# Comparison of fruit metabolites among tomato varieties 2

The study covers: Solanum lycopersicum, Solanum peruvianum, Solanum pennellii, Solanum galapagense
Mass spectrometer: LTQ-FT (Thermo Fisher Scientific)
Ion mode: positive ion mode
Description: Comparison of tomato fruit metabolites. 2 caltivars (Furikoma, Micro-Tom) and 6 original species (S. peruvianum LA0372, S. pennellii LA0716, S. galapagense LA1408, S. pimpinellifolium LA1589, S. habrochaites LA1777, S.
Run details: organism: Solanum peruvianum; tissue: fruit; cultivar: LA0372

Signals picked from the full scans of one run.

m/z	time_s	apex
546.276	2300	9.1e3
540.956	2300	4.1e3
249.206	2302	3.1e4
142.098	2306	2.3e4
546.278	2308	1.5e4
810.396	2310	1.9e4
1102.665	2310	6.6e3
309.998	2314	1.9e4
609.241	2314	7.0e3
143.118	2319	1.2e4
142.098	2321	1.8e4
717.511	2323	1.6e4
541.616	2325	1.3e4
541.274	2325	1.1e4
520.347	2326	2.2e4
327.272	2326	8.2e3
540.958	2326	5.0e3
378.046	2328	6.1e3
520.332	2329	4.9e4
540.604	2329	1.9e4
524.364	2329	1.1e4
1124.644	2329	9.6e3
545.944	2329	8.9e3
524.372	2331	4.7e4
469.354	2331	4.4e4
253.086	2331	7.0e3
382.029	2333	1.8e4
1141.659	2333	6.8e3
235.183	2334	3.4e4
394.313	2334	1.1e4
610.295	2334	9.0e3
1101.658	2334	8.8e3
1118.684	2334	7.9e3
142.098	2336	1.9e4
716.547	2336	6.0e3
249.206	2338	2.8e4
470.357	2339	1.5e4
546.279	2341	7.5e3
810.381	2343	1.5e4
810.935	2343	9.7e3
